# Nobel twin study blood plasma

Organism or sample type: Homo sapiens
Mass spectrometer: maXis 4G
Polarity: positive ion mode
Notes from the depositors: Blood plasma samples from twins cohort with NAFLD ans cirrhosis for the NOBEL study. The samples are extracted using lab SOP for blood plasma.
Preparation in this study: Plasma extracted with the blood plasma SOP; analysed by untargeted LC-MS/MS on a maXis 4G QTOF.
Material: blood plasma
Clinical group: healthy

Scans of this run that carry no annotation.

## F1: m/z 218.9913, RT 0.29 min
+++ [over 30%]: [82.9325 90.9618 162.0243]
++ [10 to 30%]: [80.9357 83.0089 85.0152 150.9465 159.0411 160.0094 160.9876 173.9850 218.9916]
+ [up to 10%]: [84.0615 104.0868 144.0731 146.0732 179.0700 202.0335]

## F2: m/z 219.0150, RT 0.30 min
+++ [over 30%]: [85.0238 144.0937 160.0276 162.0431]
++ [10 to 30%]: [82.9406 91.9761 100.9126 117.0612 137.0693 142.0773 149.0170 155.0234 159.0565 161.0129 177.0144 177.0536 191.0850 203.0429]

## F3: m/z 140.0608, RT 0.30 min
+++ [over 30%]: [80.9436 140.0608]
++ [10 to 30%]: [82.9416]
+ [up to 10%]: [79.0183 82.0574 96.0743 98.9499]

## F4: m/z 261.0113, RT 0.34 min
+++ [over 30%]: [80.9479 203.0531]
++ [10 to 30%]: [82.9448 135.0030]
+ [up to 10%]: [83.0236 85.0279 97.0146 100.9924 143.0309 145.0469 147.0762 149.0201 165.0157 200.8557 201.7605 204.0521 225.0181 244.1241]

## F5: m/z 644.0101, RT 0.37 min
+++ [over 30%]: [644.0100]
++ [10 to 30%]: [135.0037 203.0536]
+ [up to 10%]: [82.9454 96.9234 162.0530 173.0293 174.0177 176.0638 191.0415 196.8679 210.0588 220.0699 221.0206 221.0646 226.0513 234.9812 346.0347]

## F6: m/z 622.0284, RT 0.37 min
+++ [over 30%]: [622.0283]
++ [10 to 30%]: [540.0040]
+ [up to 10%]: [96.9195 135.0035 164.9188 176.0672 186.9601 203.0530 210.9165 212.9142 225.9293 228.9081 245.9360 269.9364 287.9504 289.9431 331.9516 415.9739]

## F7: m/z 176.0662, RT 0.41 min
+++ [over 30%]: [176.0665]
++ [10 to 30%]: [80.0488 116.0713]
+ [up to 10%]: [84.0876 84.9579 98.0580 98.9732 100.9328 100.9935 116.9959 118.0667 128.9864 130.0965 146.9947 147.0473 149.0704 159.0146 159.0720]

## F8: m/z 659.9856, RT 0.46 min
+++ [over 30%]: [176.0693 203.0535]
++ [10 to 30%]: [80.9476 127.0391 135.0067 169.0627 196.8657 204.0545 205.0732 210.0495 233.0576 234.9812 312.7832 352.8929 364.8130 366.8349 463.0027 659.9801]

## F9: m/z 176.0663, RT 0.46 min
+++ [over 30%]: [176.0669]
++ [10 to 30%]: [159.0823]
+ [up to 10%]: [83.0216 84.9563 86.0121 100.1068 113.0689 116.0748 118.0625 118.0828 119.0163 129.1034 130.1273 133.9271 149.0226 159.0571 164.0399]

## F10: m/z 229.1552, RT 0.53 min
+++ [over 30%]: [229.1565]
++ [10 to 30%]: [132.0982 142.0865]
+ [up to 10%]: [80.9502 96.0819 99.0422 101.0011 108.9980 124.0752 138.9048 144.9987 147.0792 163.9453 168.0625 170.0837 190.0792 201.0063 207.0178]

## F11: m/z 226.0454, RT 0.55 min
+++ [over 30%]: [122.0585 226.0438]
++ [10 to 30%]: [80.9474 81.0367 166.0832]
+ [up to 10%]: [96.9188 119.0853 120.0790 121.0839 127.0345 129.0522 153.0175 154.9865 157.9915 164.9610 166.9532 191.1069 207.0763]

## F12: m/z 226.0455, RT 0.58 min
+++ [over 30%]: [166.0851 226.0465]
++ [10 to 30%]: [120.0776 122.0586]
+ [up to 10%]: [83.0215 109.0682 113.9674 115.0099 140.0720 143.0297 158.9639 164.9198 179.0096 184.9490 185.9892 186.9550 193.0404 202.0425]

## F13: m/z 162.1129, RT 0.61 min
+++ [over 30%]: [84.9602 162.1150]
+ [up to 10%]: [99.0431 101.0012 103.0384 121.0504 122.0590 127.0333 128.9837 130.0661 142.9617 147.0260 147.0497]

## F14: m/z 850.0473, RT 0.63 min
+++ [over 30%]: [808.0005]
++ [10 to 30%]: [203.0508 226.0635 850.0573]
+ [up to 10%]: [120.0035 197.1084 267.0646 300.8017 359.9501 391.9325 404.9431 489.9539 497.9196 655.9804 675.9907 696.2996 698.9684 809.0193]

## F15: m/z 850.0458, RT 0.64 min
+++ [over 30%]: [203.0545 808.0004 808.9900]
++ [10 to 30%]: [175.9917 205.0526 210.0569 227.9291 337.9507 452.9373 661.8511]
+ [up to 10%]: [184.9629 231.0762 237.9675 291.9288 334.8604 437.4128 459.0664 675.9904]

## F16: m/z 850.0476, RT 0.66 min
+++ [over 30%]: [807.9995]
++ [10 to 30%]: [162.9624 164.9584 194.0264 200.8551 228.9122 236.9809 243.9403 299.9156 316.1387 421.9892 563.9698 591.9083 675.9729 720.9971 807.9366 809.0050 850.0511]

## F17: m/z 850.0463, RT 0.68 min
+++ [over 30%]: [808.0002]
++ [10 to 30%]: [203.0542 236.9595 245.9339 809.0071]
+ [up to 10%]: [227.9306 233.1105 306.8473 307.9501 323.0903 330.8810 356.0058 373.0406 431.0440 583.9597 636.8057 807.8734 850.0349]

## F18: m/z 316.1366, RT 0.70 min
+++ [over 30%]: [104.0515 126.0928 143.0086 144.0312 156.0752 158.9588 161.0186 191.0726 196.1007 199.0813 211.1323 217.0348 218.1236 236.1283 255.9660 259.1692 280.1129 295.0586]

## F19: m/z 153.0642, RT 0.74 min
+++ [over 30%]: [153.0639]
++ [10 to 30%]: [136.0412]
+ [up to 10%]: [93.0687 108.0416 128.1612 133.9259 150.0159]

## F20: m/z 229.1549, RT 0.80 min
+++ [over 30%]: [229.1569]
++ [10 to 30%]: [163.0322]
+ [up to 10%]: [84.9592 114.0560 132.0983 135.9462 142.0855 142.9182 144.0009 152.1088 160.9762 162.9663 164.9969 170.9942 177.9684 179.0227 190.9589 211.1311]

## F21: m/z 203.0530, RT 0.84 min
+++ [over 30%]: [188.0715 203.0520]
++ [10 to 30%]: [141.9604 146.0590 159.9709]
+ [up to 10%]: [84.9594 87.0442 109.9373 113.9646 118.0644 118.9433 130.9826 132.0787 144.0020 144.0781 175.9793 178.1188 188.0434]

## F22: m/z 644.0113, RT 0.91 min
+++ [over 30%]: [644.0079]
++ [10 to 30%]: [249.0621]
+ [up to 10%]: [257.9833 268.0969 280.9897 324.0661 340.0033 346.8925 363.9434 370.8408 390.9675 391.9277 407.9291 464.9401 496.8135 497.0979 519.0095 540.0511]

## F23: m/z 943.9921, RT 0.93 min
+++ [over 30%]: [943.9850]
++ [10 to 30%]: [203.0516]
+ [up to 10%]: [164.9201 204.0544 210.0477 218.0399 318.9239 319.9467 354.8388 377.9988 386.8613 526.6799 650.0543 654.2031 666.7545 738.1345 758.7506 878.9123]

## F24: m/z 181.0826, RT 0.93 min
+++ [over 30%]: [95.9720 122.0567 123.0426 141.9602 159.9701 165.0530]
++ [10 to 30%]: [83.0211 90.9465 97.9679 97.9841 100.9404 116.9772 125.9629 131.9759 141.0508 144.0853 147.0418 156.0559]

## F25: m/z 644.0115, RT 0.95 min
+++ [over 30%]: [644.0070]
+ [up to 10%]: [156.9331 196.9659 203.0497 256.9523 284.9880 289.8520 293.9802 356.0711 374.9944 390.0565 428.7822 443.0884 491.9935 524.5195 528.9446 538.9680 548.4919]

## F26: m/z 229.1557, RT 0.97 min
+++ [over 30%]: [229.1565]
++ [10 to 30%]: [95.9742 116.0744 123.0788 123.9467 142.0817 143.0010 163.0036 182.9562 207.0802]
+ [up to 10%]: [144.9592 158.9722 190.9648 207.0185]

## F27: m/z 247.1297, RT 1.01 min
+++ [over 30%]: [118.0854 247.1272]
++ [10 to 30%]: [84.0448 86.0944 97.0636 117.0593 130.0491 133.0133 142.9995 148.9902 149.0190 155.0294 158.9745 166.0907 185.0995 227.0049 229.2534 237.0597]

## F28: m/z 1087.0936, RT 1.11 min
+++ [over 30%]: [922.0089]
++ [10 to 30%]: [120.0832 166.0869 923.0134]
+ [up to 10%]: [167.0989 210.0446 212.9175 229.9199 247.9308 341.9283 431.9402 455.3558 655.9974 677.9615 789.9730 790.9870 921.5377 924.0021]

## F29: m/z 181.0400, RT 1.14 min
+++ [over 30%]: [84.9585 97.9680 113.9636 122.0596 141.9565 159.9688 177.9789]
++ [10 to 30%]: [91.0521 92.0138 99.9492 108.0565 114.9718 136.0753 140.0652 145.0141 148.9764 154.0734 166.0146]

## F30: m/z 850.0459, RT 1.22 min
+++ [over 30%]: [807.9986 808.9916]
++ [10 to 30%]: [227.0656 675.9788 850.0505]
+ [up to 10%]: [156.0126 162.0219 210.0507 247.9971 249.0662 322.7876 329.8824 340.9140 442.0524 510.2436 695.9957 776.3237 807.3503]

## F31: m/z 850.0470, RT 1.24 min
+++ [over 30%]: [807.9995]
++ [10 to 30%]: [218.9640 675.9777]
+ [up to 10%]: [194.0135 245.9364 247.9378 265.9454 319.9330 326.0060 388.9776 411.9386 421.0039 444.9063 557.3070 704.6082 808.9982 810.0204 850.0392]

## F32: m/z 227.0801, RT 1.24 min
+++ [over 30%]: [120.0818 166.0865]
++ [10 to 30%]: [122.0865 166.0551 167.0910]
+ [up to 10%]: [81.0709 116.9618 121.0858 125.0037 131.0485 134.9431 161.9693 166.8991 167.9756 169.0815 191.0192 205.0579 227.0827]

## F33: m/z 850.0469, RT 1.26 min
+++ [over 30%]: [807.9987]
++ [10 to 30%]: [229.9190 238.9576 850.0558]
+ [up to 10%]: [116.0274 212.9171 299.9287 328.0502 401.9545 478.1492 530.0118 540.9674 543.9846 584.0534 619.5447 675.9784 692.1078 809.0261]

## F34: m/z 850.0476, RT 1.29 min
+++ [over 30%]: [808.0084]
++ [10 to 30%]: [319.9307 809.0046]
+ [up to 10%]: [146.1051 173.0566 183.9504 218.9651 227.9284 231.0730 281.9347 317.9156 320.9270 339.9449 429.9444 454.9922 647.0578 675.9865 716.0118]

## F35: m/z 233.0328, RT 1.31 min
+++ [over 30%]: [84.9600]
++ [10 to 30%]: [85.0287 111.9879 113.9626 125.9895 131.9243 131.9821 133.0626 144.9613 162.9706 169.0139 174.9998 181.0416 190.9664 198.0580 208.9698 215.0242 233.0312]

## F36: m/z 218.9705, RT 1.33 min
+++ [over 30%]: [122.0586]
++ [10 to 30%]: [106.9960 118.9258 118.9433 126.0869 130.9991 141.9588 142.9885 153.0031 155.0583 156.0120 159.0315 175.0258 178.9986 183.1760 188.0582 201.0520]
+ [up to 10%]: [190.9969]

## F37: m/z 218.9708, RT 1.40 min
+++ [over 30%]: [122.0574]
++ [10 to 30%]: [84.9591 116.9748 119.9504 127.0372 136.9567 140.9585 144.0031 146.9755 152.9660 158.9622 172.1102 172.9893 183.0201 197.9824 204.0982 211.0413 218.9690]

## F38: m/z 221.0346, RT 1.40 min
+++ [over 30%]: [118.9418 122.0586]
++ [10 to 30%]: [127.0457 160.9881]
+ [up to 10%]: [84.0571 84.9574 108.0890 119.1608 125.0927 137.0094 150.9780 154.9629 165.0112 195.0011 198.9710 203.0240 219.0579 221.0323]

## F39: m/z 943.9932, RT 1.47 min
+++ [over 30%]: [943.9949]
++ [10 to 30%]: [249.0001]
+ [up to 10%]: [203.0574 210.0525 226.8299 257.9536 258.8651 521.8564 531.8947 604.8126 633.0128 686.8071 715.8887 734.0030 823.3990 854.9852 882.9174 906.8806]

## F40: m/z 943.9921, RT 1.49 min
+++ [over 30%]: [943.9946]
+ [up to 10%]: [203.0569 220.9627 257.9814 264.0142 314.9541 381.2672 396.8870 397.9163 417.0567 524.9990 597.0090 624.8484 634.9994 660.8808 673.1298 761.3826 836.9380]

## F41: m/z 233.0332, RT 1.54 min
+++ [over 30%]: [84.9593 125.9846 181.0425]
++ [10 to 30%]: [85.0268 86.0354 102.9763 113.0152 131.0943 134.9787 143.9939 144.0990 145.0168 162.9681 163.0267 164.9876 173.0862 176.9823 208.9714]

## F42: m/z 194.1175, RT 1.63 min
+++ [over 30%]: [194.1157]
++ [10 to 30%]: [84.9619 100.9921 107.0851 121.0300 121.0628 126.9815 138.0714 147.9611 164.9868 170.0337 178.0127 182.0573]
+ [up to 10%]: [110.0721]

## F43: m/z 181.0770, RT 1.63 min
+++ [over 30%]: [97.9710 159.9676 181.0745]
++ [10 to 30%]: [79.0238 108.0359 113.9637 117.9423 134.0110 134.0960 137.0296 138.0631 141.9556 148.9750 156.1416 177.9799]
+ [up to 10%]: [134.9639 158.9722 162.0952]

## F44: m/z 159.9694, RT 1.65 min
+++ [over 30%]: [113.9635 132.0837 141.9563 159.9677]
++ [10 to 30%]: [83.0512 95.0833 97.9613 99.0480 100.0635 100.0824 102.0902 115.0750 128.9410 133.0873 141.0607 142.0629 143.0181 146.9553]

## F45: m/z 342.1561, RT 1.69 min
+++ [over 30%]: [110.0702 342.1520]
++ [10 to 30%]: [111.0711 128.9647 138.0654 149.1247 173.0042 207.0704 209.0957 225.0600 234.9993 240.0528 241.0497 248.9796 271.0667 275.0513 301.0507 324.1505]

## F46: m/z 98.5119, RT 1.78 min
+++ [over 30%]: [77.9981 87.0040 96.0084]
++ [10 to 30%]: [83.0452 88.0236]

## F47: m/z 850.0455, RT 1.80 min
+++ [over 30%]: [807.9981]
++ [10 to 30%]: [543.9678 807.9344]
+ [up to 10%]: [203.0513 270.9765 320.9217 495.0559 505.0035 562.3028 633.1531 656.9971 661.1219 675.9825 742.5245 787.3033 809.0040 809.0496 850.0422]

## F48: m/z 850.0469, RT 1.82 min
+++ [over 30%]: [808.0001 809.0187]
++ [10 to 30%]: [166.9538 167.9417 173.9934 227.9249 245.9367 393.9446 411.9395 446.9848 450.0116 460.9649 471.9654 508.8979 544.4304 696.9663 699.5388 850.0533]

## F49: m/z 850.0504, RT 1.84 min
+++ [over 30%]: [807.9972]
++ [10 to 30%]: [146.0590 212.9173 227.0789 245.9418 274.9757 305.9389 312.9833 364.0065 390.0801 428.0194 448.9521 463.1263 563.9959 675.9124 675.9845 763.7578 808.9896]

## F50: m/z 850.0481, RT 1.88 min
+++ [over 30%]: [807.9968]
++ [10 to 30%]: [175.9931 188.0687 257.9794 613.0396 675.9861 809.0062 850.0586]
+ [up to 10%]: [130.0638 172.1342 185.9489 238.9573 248.9168 336.0285 404.1651 436.9451 622.0330 677.5518]

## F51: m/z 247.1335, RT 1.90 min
+++ [over 30%]: [146.0606 188.0708]
++ [10 to 30%]: [84.0427 85.0276 89.9396 117.0567 118.0624 118.9484 132.1028 145.0106 157.9773 161.0095 187.0013 201.1373 202.1262 216.1180 238.0328 244.0045]

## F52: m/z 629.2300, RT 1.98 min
+++ [over 30%]: [188.0723 205.0964 206.0992]
++ [10 to 30%]: [131.0688 132.0846 146.0573 188.0984 211.0576 220.9805 231.0647 247.0453 247.0998 249.0650 279.0681 312.0398 321.0851 447.1390 587.1253]

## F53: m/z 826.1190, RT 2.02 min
+++ [over 30%]: [188.0703 622.0283]
++ [10 to 30%]: [205.0982]
+ [up to 10%]: [146.0586 147.0630 189.0769 206.0978 212.9162 227.0820 229.9243 247.9346 269.9350 329.9462 540.0063 558.0242 621.9509 623.0325 624.0270]

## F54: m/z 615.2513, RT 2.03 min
+++ [over 30%]: [188.0699 205.0967]
++ [10 to 30%]: [146.0595 189.0717 206.1056]
+ [up to 10%]: [113.0909 118.0637 130.0649 170.0602 194.1196 204.8627 227.9280 235.1252 374.0482 379.0417 440.0055 451.1134 594.1056]

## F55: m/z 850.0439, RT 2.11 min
+++ [over 30%]: [807.9974]
++ [10 to 30%]: [205.0491 267.0026 279.0094 339.9360 370.9023 563.9794 584.5248 627.9704 646.0283 673.2048 675.9781 676.9713 807.9360 808.9917]
+ [up to 10%]: [221.9521 276.0606 391.9363]

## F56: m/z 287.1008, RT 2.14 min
+++ [over 30%]: [287.1028]
++ [10 to 30%]: [86.0945 114.0939 152.0360 170.1235 172.1348 175.0355]
+ [up to 10%]: [116.9736 118.9435 123.0537 130.0512 148.9637 156.0419 170.0525 177.0420 194.1163 263.0398 271.0722]

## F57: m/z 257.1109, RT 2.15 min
+++ [over 30%]: [251.0474 257.1107]
++ [10 to 30%]: [84.9599 109.0994 143.9645 179.1037 180.1096 226.9489 233.0266]
+ [up to 10%]: [85.9630 98.0609 100.9884 103.8634 168.1113 203.0249 218.9911 221.0148 245.0338]

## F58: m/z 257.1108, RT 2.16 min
+++ [over 30%]: [233.0314 257.1104]
++ [10 to 30%]: [84.9601 168.1118 203.0389 205.0363 224.0077 251.0415 252.0410]
+ [up to 10%]: [83.9306 98.1031 100.0517 158.9749 167.0069 192.9839 207.0221 211.9091 251.0778]

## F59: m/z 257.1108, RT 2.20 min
+++ [over 30%]: [251.0422 257.1104]
++ [10 to 30%]: [89.0616 127.0966 145.0959 150.9719 163.1504 188.1166 196.9561 210.2522 215.0189 215.0400 233.0335 235.9974 238.0061 239.1503 249.0083 255.0974]

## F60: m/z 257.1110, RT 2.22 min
+++ [over 30%]: [123.1146 233.0323 257.1117]
++ [10 to 30%]: [81.0708 95.0883 112.0899 142.0148 145.0686 146.0163 159.0396 164.1524 175.0359 176.9850 181.0831 219.0551 238.9889 239.1083 250.1404]
